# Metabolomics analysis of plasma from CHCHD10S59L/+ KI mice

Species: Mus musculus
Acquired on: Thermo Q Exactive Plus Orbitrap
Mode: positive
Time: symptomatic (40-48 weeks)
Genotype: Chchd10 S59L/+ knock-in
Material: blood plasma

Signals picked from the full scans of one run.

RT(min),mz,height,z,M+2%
1.37,330.247,1.3e6,-,-
1.37,409.344,1.2e6,-,-
1.37,394.224,9.7e5,-,-
1.37,455.386,6.4e5,-,-
1.37,227.128,6.3e5,-,-
1.37,413.302,5.7e5,-,-
1.37,145.123,4.8e5,-,-
1.38,191.107,1.7e6,-,-
1.38,212.092,1.2e6,-,-
1.38,80.050,1.0e6,-,-
1.38,73.066,1.0e6,-,-
1.38,731.541,1.0e6,-,-
1.38,467.349,7.4e5,-,-
1.38,724.534,1.9e6,2,-
1.38,753.556,1.8e6,2,-
1.38,688.505,1.6e6,-,-
1.38,695.512,1.5e6,2,-
1.38,673.499,1.4e6,2,-
1.38,634.803,1.4e6,-,-
1.38,797.581,1.0e6,2,-
1.38,72.045,9.3e5,-,-
1.38,577.095,8.8e5,-,-
1.38,576.426,8.7e5,-,-
1.38,760.562,8.2e5,-,-
1.38,542.404,7.7e5,-,-
1.38,561.750,7.1e5,3,-
1.38,393.312,4.8e5,-,-
1.39,324.266,2.0e6,-,-
1.39,556.443,1.7e6,1,-
1.39,494.408,1.6e6,-,-
1.39,718.027,1.6e6,-,-
1.39,739.539,1.3e6,2,-
1.39,769.061,1.2e6,2,-
1.39,630.463,1.2e6,-,-
1.39,65.039,1.1e6,-,-
1.39,827.104,1.1e6,-,-
1.39,395.328,1.0e6,-,-
1.39,540.448,1.0e6,-,-
1.39,557.079,9.5e5,3,-
1.39,595.774,9.0e5,-,-
1.39,558.347,7.2e5,-,-
1.39,442.338,7.2e5,-,-
1.39,463.354,6.9e5,-,-
1.39,285.254,6.7e5,-,-
1.39,59.050,5.8e5,-,-
1.39,106.074,5.7e5,-,-
1.39,409.190,5.2e5,-,-
1.39,108.081,5.1e5,-,-
1.39,113.060,5.1e5,-,-
1.39,82.074,4.5e5,-,-
1.39,171.115,2.0e6,-,-
1.39,397.307,1.9e6,1,-
1.39,244.155,1.8e6,-,-
1.39,516.300,1.7e6,1,-
1.39,666.491,1.6e6,2,-
1.39,369.276,1.6e6,-,-
1.39,614.486,1.6e6,-,-
1.39,115.055,1.4e6,-,-
1.39,426.322,1.4e6,-,-
1.39,189.113,1.3e6,-,-
1.39,283.239,1.3e6,-,-
1.39,782.576,1.3e6,2,-
1.39,383.291,1.2e6,-,-
1.39,245.191,1.2e6,-,-
1.39,634.453,1.2e6,-,-
1.39,100.076,1.2e6,-,-
1.39,69.071,1.2e6,-,-
1.39,361.247,1.1e6,-,-
1.39,584.474,1.1e6,-,-
1.39,132.081,1.1e6,-,-
1.39,212.129,1.1e6,-,-
1.39,608.448,1.1e6,2,-
1.39,165.091,7.9e5,-,-
1.39,329.244,7.8e5,-,-
1.39,140.107,7.3e5,-,-
1.39,83.050,7.1e5,-,-
1.39,791.074,7.1e5,-,-
1.39,224.128,6.5e5,-,-
1.39,260.150,5.8e5,-,-
1.39,159.102,2.0e6,-,-
1.39,263.201,2.0e6,-,-
1.39,264.233,1.7e6,-,-
1.39,307.239,1.7e6,-,-
1.39,395.292,1.6e6,-,-
1.39,747.049,1.5e6,-,-
1.39,775.569,1.3e6,2,-
1.39,175.112,1.2e6,-,-
1.39,161.096,1.2e6,-,-
1.39,546.310,1.2e6,-,-
1.39,247.206,1.2e6,-,-
1.39,337.249,1.1e6,-,-
1.39,615.120,1.1e6,3,-
1.39,625.125,1.0e6,3,-
1.39,322.250,1.0e6,-,-
1.39,571.754,9.9e5,3,-
1.39,761.552,9.5e5,-,-
1.39,379.296,9.4e5,-,-
1.39,811.596,9.4e5,2,-
1.39,628.501,9.2e5,-,-
1.39,157.134,8.5e5,-,-
1.39,373.275,8.0e5,-,-
1.39,681.495,7.8e5,2,-
1.39,579.428,7.8e5,-,-
1.39,322.239,7.0e5,-,-
1.39,428.162,6.8e5,-,-
1.39,615.959,6.3e5,-,-
1.39,157.101,6.2e5,-,-
1.39,178.123,6.1e5,-,-
1.39,238.063,6.0e5,-,-
1.39,652.977,5.2e5,-,-
1.39,600.780,5.0e5,-,-
1.39,305.223,4.9e5,-,-
1.40,375.262,1.9e6,-,-
1.40,600.469,1.5e6,-,-
1.40,644.476,1.4e6,-,-
1.40,689.007,1.4e6,-,-
1.40,768.560,1.4e6,1,-
1.40,804.589,1.4e6,2,-
1.40,113.097,1.2e6,-,-
1.40,576.760,1.1e6,-,-
1.40,658.512,1.1e6,-,-
1.40,581.098,1.1e6,3,-
1.40,591.101,1.1e6,3,-
1.40,379.260,9.5e5,-,-
1.40,403.294,9.4e5,-,-
1.40,610.448,8.8e5,3,-
1.40,601.441,8.8e5,-,-
1.40,596.107,8.6e5,-,-
1.40,834.111,8.2e5,-,-
1.40,500.380,8.1e5,-,-
1.40,356.255,7.6e5,-,-
1.40,110.097,7.4e5,-,-
1.40,826.602,7.3e5,-,-
1.40,630.964,7.1e5,-,-
1.40,431.170,5.8e5,-,-
1.40,747.549,5.8e5,-,-
1.40,668.824,5.8e5,-,-
1.40,467.182,5.1e5,-,-
1.40,205.042,4.3e5,-,-
1.40,717.525,1.9e6,1,-
1.40,659.483,1.6e6,2,-
1.40,710.517,1.1e6,-,-
1.40,586.433,9.4e5,-,-
1.40,725.537,8.8e5,-,-
1.40,754.557,6.6e5,-,-
1.40,237.164,5.9e5,-,-
1.40,335.232,5.7e5,-,-
1.40,429.168,5.5e5,-,-
1.41,295.239,1.6e6,-,-
1.41,349.190,9.1e5,-,-
1.41,798.584,6.8e5,-,-
1.41,304.191,5.3e5,-,-
1.41,283.075,4.9e5,-,-
1.41,59.037,4.2e5,-,-
1.41,223.053,1.5e6,-,-
1.41,242.076,1.2e6,-,-
1.41,363.265,8.6e5,-,-
1.41,250.217,8.0e5,-,-
1.41,336.229,7.1e5,-,-
1.41,157.106,5.3e5,-,-
1.42,127.076,1.2e6,-,-
1.42,128.107,1.2e6,-,-
1.42,317.063,1.0e6,-,-
1.42,141.959,6.4e5,-,-
1.42,278.212,2.9e5,-,-
1.42,363.226,1.8e6,1,-
1.42,259.170,1.5e6,1,-
1.42,248.201,1.1e6,-,-
1.42,91.055,1.1e6,-,-
1.42,277.181,8.8e5,-,-
1.42,258.186,7.6e5,-,-
1.42,305.175,5.6e5,-,-
1.42,231.175,4.6e5,-,-
1.42,120.102,4.5e5,-,-
1.42,568.290,4.2e5,-,-
1.42,227.128,3.5e5,-,-
1.42,174.149,3.4e5,-,-
1.42,379.200,3.4e5,-,-
1.42,59.050,3.3e5,-,-
1.43,276.196,2.1e6,1,-
1.43,139.076,1.6e6,-,-
1.43,227.176,1.6e6,1,-
1.43,334.219,1.2e6,-,-
1.43,243.171,6.5e5,-,-
1.43,106.066,4.9e5,-,-
1.43,241.192,4.8e5,-,-
1.43,506.396,3.6e5,-,-
1.43,239.149,3.2e5,-,-
1.43,137.071,3.2e5,-,-
1.43,400.153,1.3e6,-,-
1.43,123.100,5.9e5,-,-
1.43,319.122,4.6e5,-,-
1.43,221.111,3.5e5,-,-
1.43,226.160,3.2e5,-,-
1.43,301.142,3.1e5,-,-
1.43,233.186,1.4e6,-,-
1.44,397.271,1.2e6,1,-
1.44,479.369,9.8e5,-,-
1.44,193.144,6.8e5,-,-
1.44,185.118,6.1e5,-,-
1.44,402.150,4.5e5,-,-
1.44,117.091,3.9e5,-,-
1.44,518.357,3.7e5,-,-
1.44,234.098,3.4e5,-,-
1.44,120.045,3.1e5,-,-
1.44,327.009,2.9e5,-,-
1.44,369.287,6.8e5,-,-
1.44,237.170,3.6e5,-,-
1.44,87.020,3.2e5,-,-
1.44,401.157,3.0e5,-,-
1.44,104.046,3.0e5,-,-
1.45,186.113,1.4e6,-,-
1.45,151.076,8.3e5,-,-
1.45,124.087,5.7e5,-,-
1.45,169.086,4.2e5,-,-
1.45,141.984,4.1e5,-,-
1.45,518.396,3.7e5,-,-
1.45,95.050,3.1e5,-,-
1.45,147.064,2.7e5,-,-
1.46,247.108,1.2e6,1,-
1.46,377.185,6.0e5,-,-
1.46,147.052,4.4e5,-,-
1.46,155.082,3.2e5,-,-
1.46,644.497,3.2e5,-,-
1.46,74.097,1.3e6,-,-
1.46,299.234,1.0e6,-,-
1.47,130.025,4.7e5,-,-
1.47,189.066,2.8e5,-,-
1.47,362.214,8.7e5,-,-
1.47,201.103,4.3e5,-,-
1.47,365.185,5.3e5,-,-
1.47,398.339,4.0e5,-,-
1.48,208.097,1.3e6,-,-
1.48,292.192,8.7e5,1,-
1.48,206.082,7.4e5,-,-
1.48,159.092,3.1e5,-,-
1.48,329.006,2.9e5,-,-
1.48,124.040,2.7e5,-,-
1.48,213.095,1.2e6,-,-
1.48,310.202,1.2e6,-,-
1.48,103.055,1.0e6,-,-
1.48,315.192,7.5e5,-,-
1.48,125.060,7.2e5,-,-
1.48,253.088,4.9e5,-,-
1.49,133.069,4.3e5,-,-
1.49,81.071,2.0e6,-,-
1.49,86.097,3.9e5,-,-
1.50,365.242,7.0e5,-,-
1.50,142.087,6.5e5,-,-
1.50,265.165,5.7e5,-,-
1.50,162.055,2.9e5,-,-
1.50,130.066,5.8e5,-,-
1.50,232.155,3.2e5,-,-
1.50,434.268,3.0e5,-,-
1.51,168.102,7.4e5,-,-
1.51,67.055,1.2e6,-,-
1.51,504.380,4.0e5,-,-
1.51,372.314,3.7e5,-,-
1.51,289.032,3.4e5,-,-
1.51,111.045,3.3e5,-,-
1.51,171.117,2.8e5,-,-
1.51,357.276,2.7e5,-,-
1.51,76.040,9.3e5,-,-
1.51,233.093,5.5e5,-,-
1.51,256.178,3.0e5,-,-
1.52,383.303,1.7e6,-,-
1.52,280.192,3.8e5,-,-
1.52,666.491,2.7e5,-,-
1.52,747.048,2.6e5,-,-
1.53,81.071,1.3e6,-,-
1.53,194.081,1.1e6,-,-
1.53,67.055,1.0e6,-,-
1.53,307.239,8.2e5,-,-
1.53,717.525,4.0e5,2,-
1.53,178.123,3.2e5,-,-
1.53,774.034,4.1e5,-,-
1.53,325.092,3.8e5,-,-
1.53,117.074,2.9e5,-,-
1.54,192.048,1.8e6,-,-
1.54,196.061,6.2e5,-,-
1.54,532.331,3.9e5,-,-
1.54,410.267,3.5e5,-,-
1.54,634.454,3.1e5,-,-
1.54,158.099,2.7e5,-,-
1.54,209.075,1.7e6,1,-
1.54,95.086,1.6e6,-,-
1.54,120.081,1.1e6,-,-
1.54,659.483,4.1e5,2,-
1.54,688.505,3.8e5,2,-
1.54,213.164,3.1e5,-,-
1.54,215.085,3.1e5,-,-
1.54,546.310,3.0e5,-,-
1.54,776.068,2.8e5,-,-
1.54,206.118,2.7e5,-,-
1.54,162.092,2.6e5,-,-
1.55,295.239,1.1e6,-,-
1.55,166.087,9.2e5,-,-
1.55,158.154,6.0e5,-,-
1.55,409.190,5.6e5,-,-
1.55,319.201,3.9e5,-,-
1.55,207.039,3.6e5,-,-
1.55,815.578,3.1e5,-,-
1.55,508.829,2.8e5,-,-
1.55,144.110,7.5e5,-,-
1.55,347.195,4.2e5,-,-
1.55,233.191,3.7e5,-,-
1.55,237.087,2.9e5,-,-
1.55,222.069,2.0e6,1,39
1.55,349.177,4.7e5,-,-
1.55,262.181,3.0e5,-,-
1.55,137.060,2.8e5,-,-
1.56,298.222,1.3e6,-,-
1.56,172.097,1.1e6,-,-
1.56,251.103,1.1e6,-,-
1.56,276.163,8.1e5,-,-
1.56,287.165,3.3e5,-,-
1.56,556.443,3.1e5,-,-
1.56,323.197,2.8e5,-,-
1.56,127.051,9.2e5,-,-
1.56,342.276,5.6e5,-,-
1.56,371.255,5.0e5,-,-
1.56,383.266,3.2e5,-,-
1.56,238.144,2.8e5,-,-
1.57,301.213,1.6e6,-,-
1.57,344.263,6.9e5,-,-
1.57,195.077,3.5e5,-,-
1.57,202.108,1.3e6,-,-
1.57,261.124,7.9e5,-,-
1.57,185.100,4.9e5,-,-
1.57,177.047,3.6e5,-,-
1.57,351.227,3.2e5,-,-
1.57,256.155,2.9e5,-,-
1.58,374.209,4.3e5,-,-
1.58,186.981,2.9e5,-,-
1.58,223.989,6.4e5,-,-
1.58,184.986,5.7e5,-,-
1.58,200.128,4.3e5,-,-
1.58,275.165,3.4e5,-,-
1.58,302.216,3.3e5,-,-
1.59,256.092,1.7e6,1,-
1.59,160.097,1.6e6,-,-
1.59,184.097,1.6e6,-,-
1.59,384.287,1.3e6,-,-
1.59,301.177,1.2e6,1,-
1.59,388.134,1.0e6,-,-
1.59,67.055,7.5e5,-,-
1.59,260.150,6.4e5,-,-
1.59,167.071,6.3e5,-,-
1.59,113.964,5.5e5,-,-
1.59,181.061,4.9e5,-,-
1.59,154.991,3.5e5,-,-
1.59,500.347,3.4e5,-,-
1.59,365.172,3.3e5,-,-
1.59,289.101,2.7e5,-,-
1.59,225.113,5.7e5,-,-
1.59,267.135,5.0e5,-,-
1.59,295.109,4.3e5,-,-
1.59,270.171,4.0e5,-,-
1.59,373.290,3.6e5,-,-
1.59,136.076,3.4e5,-,-
1.59,130.967,3.3e5,-,-
1.59,438.298,3.1e5,-,-
1.59,215.159,2.9e5,-,-
1.59,239.149,2.7e5,-,-
1.60,169.978,8.9e5,-,-
1.60,239.140,5.1e5,-,-
1.60,213.160,2.8e5,-,-
1.60,480.370,3.5e5,-,-
1.61,146.118,1.9e6,1,-
1.61,372.287,1.5e6,-,-
1.61,224.129,1.1e6,-,-
1.61,97.040,6.4e5,-,-
1.61,129.091,6.1e5,-,-
1.61,217.192,4.5e5,-,-
1.61,83.050,4.3e5,-,-
1.61,170.082,2.7e5,-,-
1.62,479.369,2.1e6,-,-
1.62,128.951,6.4e5,-,-
1.62,314.216,4.2e5,-,-
1.62,373.235,3.6e5,-,-
1.62,541.219,3.5e5,-,-
1.62,207.102,3.3e5,-,-
1.62,490.818,6.7e5,1,-
1.62,460.355,4.3e5,-,-
1.62,189.091,3.4e5,-,-
1.63,224.084,1.6e6,-,-
1.63,205.042,8.5e5,-,-
1.63,379.222,7.0e5,-,-
1.63,338.245,3.8e5,-,-
1.63,111.056,3.2e5,-,-
1.63,230.139,3.1e5,-,-
1.63,315.265,2.7e5,-,-
1.63,240.160,7.4e5,-,-
1.63,226.081,4.9e5,-,-
1.63,267.181,3.3e5,-,-
1.63,251.150,3.1e5,-,-
1.63,454.365,1.3e6,1,-
1.63,295.203,9.4e5,1,-
1.63,337.213,7.8e5,-,-
1.63,563.201,3.7e5,-,-
